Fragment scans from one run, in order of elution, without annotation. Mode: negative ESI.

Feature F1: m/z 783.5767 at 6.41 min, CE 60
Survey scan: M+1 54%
Main peaks | 63.9894, 214.0027, 252.0157, 285.7336, 363.2582, 453.9486, 647.5825

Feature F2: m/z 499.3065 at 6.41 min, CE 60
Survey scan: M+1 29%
Main peaks | 61.9867, 123.9367, 404.8152, 419.6992, 438.9283

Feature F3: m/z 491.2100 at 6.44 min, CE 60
Main peaks | 50.8176, 54.5492, 61.9867, 92.3416, 92.8637, 238.6033, 375.6336, 400.1219, 404.5800

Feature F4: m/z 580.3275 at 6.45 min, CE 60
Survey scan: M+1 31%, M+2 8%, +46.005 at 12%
Main peaks | 116.0491, 144.0444
Other peaks | 75.8833, 82.9340, 131.0360, 163.8292, 202.9337, 455.1892, 457.6607, 522.9855

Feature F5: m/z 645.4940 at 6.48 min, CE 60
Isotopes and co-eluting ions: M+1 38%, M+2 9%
Main peaks | 61.9867, 121.9129, 204.8125, 260.2565, 274.0239, 277.3190, 375.8081, 593.6044, 594.8262, 602.3130

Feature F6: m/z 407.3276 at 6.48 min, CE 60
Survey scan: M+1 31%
Main peaks | 75.9899, 95.9422, 157.8299, 171.9195

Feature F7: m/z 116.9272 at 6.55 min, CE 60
Main peaks | 99.9243
Other peaks | 100.9244, 116.9271

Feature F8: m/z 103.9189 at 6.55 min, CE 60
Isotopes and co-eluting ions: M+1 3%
Main peaks | 74.9071, 87.9239, 95.0442, 103.9185

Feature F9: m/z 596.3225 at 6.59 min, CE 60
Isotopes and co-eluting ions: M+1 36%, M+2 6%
Main peaks | 50.9575, 109.9932, 118.0286, 132.0445, 160.0388, 183.1103, 441.0422, 536.0527

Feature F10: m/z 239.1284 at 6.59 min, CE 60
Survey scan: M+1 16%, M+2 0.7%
Main peaks | 61.9868, 95.0489, 101.9234, 139.0386
Other peaks | 53.0020, 122.0362, 129.8501, 135.8557

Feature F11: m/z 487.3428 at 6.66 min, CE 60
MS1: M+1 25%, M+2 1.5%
Main peaks | 50.4931, 60.1545, 61.9866, 78.3146, 92.3429, 120.5107, 170.2307

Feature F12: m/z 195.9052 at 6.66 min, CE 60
Main peaks | 61.9869, 103.9189
Other peaks | 160.8409

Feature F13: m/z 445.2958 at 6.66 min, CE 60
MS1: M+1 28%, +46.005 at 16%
Main peaks | 55.3207, 55.3239, 55.6041, 71.6395, 92.3424, 98.7032, 377.1253, 379.5993

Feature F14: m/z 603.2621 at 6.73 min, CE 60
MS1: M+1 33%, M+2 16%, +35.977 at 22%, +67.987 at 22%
Main peaks | 61.9869, 78.0097, 103.1264, 600.9728

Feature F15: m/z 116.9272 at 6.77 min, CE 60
Main peaks | 99.9243
Other peaks | 100.9243, 116.9272

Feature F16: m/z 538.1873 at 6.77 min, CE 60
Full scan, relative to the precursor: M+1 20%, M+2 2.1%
Main peaks | 78.9575, 96.9585
Other peaks | 61.9871, 72.0389, 103.0580, 148.8264, 170.9883, 306.9858, 462.3912, 490.4541

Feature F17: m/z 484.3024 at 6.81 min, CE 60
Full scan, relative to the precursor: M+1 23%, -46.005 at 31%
Main peaks | 61.9869, 92.3435
Other peaks | 142.7812, 212.5980

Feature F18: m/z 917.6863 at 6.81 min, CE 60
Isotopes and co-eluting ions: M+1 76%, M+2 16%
Main peaks | 249.1923, 364.3086, 415.7367, 461.2278, 507.6746, 686.4407, 866.5161

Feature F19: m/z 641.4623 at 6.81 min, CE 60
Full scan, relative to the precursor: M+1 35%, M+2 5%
Main peaks | 61.9866, 67.9107, 84.9969, 105.9751, 164.9392, 359.7845, 367.1111, 559.1504

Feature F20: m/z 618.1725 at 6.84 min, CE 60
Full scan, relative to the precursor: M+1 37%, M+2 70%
Main peaks | 78.9573, 84.2086, 92.3447, 125.8719
Other peaks | 57.5820, 60.6636, 81.3785, 168.4454, 238.5748, 260.4480

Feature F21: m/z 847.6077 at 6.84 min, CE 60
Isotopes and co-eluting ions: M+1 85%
Main peaks | 116.8949, 195.1303, 221.0668, 423.3963, 459.0112, 474.4291

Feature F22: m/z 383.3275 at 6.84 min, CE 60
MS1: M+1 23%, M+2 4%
Main peaks | 60.9328, 80.5941, 89.2571, 92.3398, 92.3451, 103.7254, 104.9741, 312.5289, 333.8669

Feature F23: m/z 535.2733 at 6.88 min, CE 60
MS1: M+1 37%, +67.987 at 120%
Main peaks | 79.9559, 83.0485, 95.9508, 96.9588
Other peaks | 61.9868, 85.0275, 237.9375, 413.4234

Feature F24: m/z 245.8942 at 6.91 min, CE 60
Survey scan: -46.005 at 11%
Main peaks | 61.9869
Other peaks | 91.9193, 92.3418

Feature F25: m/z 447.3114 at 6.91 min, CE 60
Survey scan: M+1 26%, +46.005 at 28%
Main peaks | 57.0332, 95.0551, 111.9793, 122.8702, 139.8457, 169.9002, 194.9967, 197.8890, 322.3155, 427.0836

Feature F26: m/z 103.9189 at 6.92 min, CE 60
Main peaks | 69.8017, 87.9236, 92.3418, 96.6390, 103.9187

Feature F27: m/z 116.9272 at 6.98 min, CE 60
Main peaks | 99.9243
Other peaks | 100.9244, 116.9271

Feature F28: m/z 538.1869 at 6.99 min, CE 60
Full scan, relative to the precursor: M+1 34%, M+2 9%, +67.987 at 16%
Main peaks | 78.9576, 79.9558, 96.9586
Other peaks | 61.9869, 76.9849, 81.9515, 99.8544, 99.9241, 126.9635, 138.1417

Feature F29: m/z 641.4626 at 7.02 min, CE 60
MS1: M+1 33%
Main peaks | 51.0893, 64.3321, 78.5503, 114.5646, 176.3871, 258.6194, 263.6369, 285.1722, 315.5998, 422.2777

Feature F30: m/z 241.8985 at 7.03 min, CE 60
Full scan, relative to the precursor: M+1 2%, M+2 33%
Main peaks | 61.9868, 103.9188

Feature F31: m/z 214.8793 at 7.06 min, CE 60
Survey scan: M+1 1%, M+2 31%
Main peaks | 61.9869, 122.8928
Other peaks | 144.0076

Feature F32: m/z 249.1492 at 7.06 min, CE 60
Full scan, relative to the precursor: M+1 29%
Main peaks | 61.9868, 66.4410, 79.3817, 92.1487, 110.2108, 114.7492, 160.2160, 167.6335, 182.0523, 246.3657

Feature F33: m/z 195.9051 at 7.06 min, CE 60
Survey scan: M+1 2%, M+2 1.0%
Main peaks | 61.9869, 103.9188, 160.8409

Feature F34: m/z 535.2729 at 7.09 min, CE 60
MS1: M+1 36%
Main peaks | 61.9870, 79.9558, 95.9507, 96.9586
Other peaks | 81.0829, 83.0488, 521.0050

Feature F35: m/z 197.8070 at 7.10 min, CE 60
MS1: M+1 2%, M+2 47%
Main peaks | 61.9869, 160.8410, 162.8379

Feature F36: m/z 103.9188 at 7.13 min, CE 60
Main peaks | 82.0851, 87.9241, 92.3423, 100.2321, 103.9187
Other peaks | 51.2335, 64.5886

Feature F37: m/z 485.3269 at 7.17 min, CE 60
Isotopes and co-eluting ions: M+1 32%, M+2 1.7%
Main peaks | 51.5591, 60.9914, 66.3050, 92.3433, 123.5646, 175.2516, 323.4987, 485.3328

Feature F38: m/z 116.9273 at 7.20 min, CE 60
Main peaks | 99.9243
Other peaks | 100.9244, 116.9271

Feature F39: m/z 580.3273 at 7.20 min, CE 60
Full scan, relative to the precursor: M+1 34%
Main peaks | 116.0491, 131.0363, 144.0443, 146.0595
Other peaks | 51.9286, 162.0543, 374.1815, 387.0700, 575.2764

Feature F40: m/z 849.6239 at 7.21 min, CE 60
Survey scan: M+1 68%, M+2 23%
Main peaks | 69.0329, 83.0487, 113.8485, 391.2865, 394.2227, 457.3312

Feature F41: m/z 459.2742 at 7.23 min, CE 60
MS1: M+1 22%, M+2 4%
Main peaks | 69.0331, 250.2682, 283.9618, 343.2643, 345.2816, 391.2865, 416.3174

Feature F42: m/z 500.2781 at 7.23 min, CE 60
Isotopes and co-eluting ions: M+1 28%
Main peaks | 78.9576, 96.9586
Other peaks | 435.8439, 487.8463

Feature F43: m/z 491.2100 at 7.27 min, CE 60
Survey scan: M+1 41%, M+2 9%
Main peaks | 99.9243, 115.9194, 116.9272
Other peaks | 61.9868, 100.9322, 103.9185

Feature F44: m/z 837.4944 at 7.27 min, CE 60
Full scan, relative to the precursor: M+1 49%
Main peaks | 74.9523, 87.9237, 103.9185, 106.9421, 445.2035, 488.0758, 705.7542
Other peaks | 88.9011, 124.9259, 188.8297

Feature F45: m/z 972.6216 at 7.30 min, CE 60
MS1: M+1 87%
Main peaks | 116.0493, 144.0442, 146.0599
Other peaks | 69.0311, 165.1891, 176.8815, 303.9938

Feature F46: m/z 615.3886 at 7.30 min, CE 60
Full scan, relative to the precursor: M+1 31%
Main peaks | 78.9575
Other peaks | 60.0621, 61.9868, 89.0138, 136.9292, 217.8933, 276.1744, 301.2623, 400.0692, 515.8754

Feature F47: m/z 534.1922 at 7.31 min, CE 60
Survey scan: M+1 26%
Main peaks | 61.9868, 75.0344, 79.9557, 95.9508, 107.1432, 113.9997, 194.8418, 479.2009

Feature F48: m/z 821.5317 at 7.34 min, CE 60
Main peaks | 61.9869, 85.0597, 115.1373, 176.8891, 396.8688, 447.7366, 635.8837, 671.1296

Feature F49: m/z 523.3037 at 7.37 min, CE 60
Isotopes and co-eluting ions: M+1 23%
Main peaks | 78.9576, 79.9559, 96.9586
Other peaks | 61.9870, 84.9577, 132.9810, 219.8822, 385.2329

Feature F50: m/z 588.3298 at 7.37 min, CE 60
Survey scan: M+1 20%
Main peaks | 78.9576, 520.9846
Other peaks | 50.9651, 190.1886

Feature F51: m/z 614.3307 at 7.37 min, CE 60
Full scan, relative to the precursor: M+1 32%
Main peaks | 78.9576
Other peaks | 61.9868, 71.9696, 83.0190, 145.0984, 440.6752, 592.8862

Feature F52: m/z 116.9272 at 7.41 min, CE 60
Main peaks | 99.9244, 116.9272
Other peaks | 100.9246

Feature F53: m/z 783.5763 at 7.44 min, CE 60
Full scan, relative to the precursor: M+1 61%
Main peaks | 69.1077, 69.1955, 92.3431, 101.1986, 107.1948, 113.8944, 247.7535

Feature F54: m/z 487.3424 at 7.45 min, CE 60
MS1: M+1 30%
Main peaks | 57.8655, 61.9867, 89.4461, 92.3398, 92.3453, 203.7119

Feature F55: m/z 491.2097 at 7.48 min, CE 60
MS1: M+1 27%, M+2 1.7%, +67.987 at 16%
Main peaks | 103.9191, 198.0453, 242.8688, 409.5030, 441.4187

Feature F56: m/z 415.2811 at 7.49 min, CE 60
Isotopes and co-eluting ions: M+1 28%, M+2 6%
Main peaks | 58.9673, 72.0439, 74.0234, 87.0547, 99.0548, 208.0381, 326.2817, 393.7318

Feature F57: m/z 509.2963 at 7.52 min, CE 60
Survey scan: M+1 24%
Main peaks | 55.9162, 79.9553, 147.1935, 195.7944, 202.0401

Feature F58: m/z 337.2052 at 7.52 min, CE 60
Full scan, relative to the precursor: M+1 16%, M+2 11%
Main peaks | 79.9559, 96.9586
Other peaks | 95.9509

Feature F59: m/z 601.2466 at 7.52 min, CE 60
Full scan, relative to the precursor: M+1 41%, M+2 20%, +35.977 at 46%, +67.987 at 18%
Main peaks | 61.9868, 191.8833, 230.8917, 255.1450, 258.0422, 367.0364

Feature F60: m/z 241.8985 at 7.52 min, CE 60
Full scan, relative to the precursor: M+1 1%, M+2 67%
Main peaks | 61.9869, 103.9189
Other peaks | 92.3415

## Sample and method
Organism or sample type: Rattus norvegicus
MS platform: Thermo Q Exactive Orbitrap
Time: 2 weeks
Dose: 100 mg/kg body weight
Material: feces
Health: CCl4-induced liver fibrosis
This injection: treatment: 40% CCl4 + corn oil(Two times each week); concentration: 100 mg/kg (body weight)
Dataset: Bashaga Mongolian medicine anti-liver based on ' intestinal flora-tryptophan metabolism-liver axis ' Study on the mechanism of fiber action
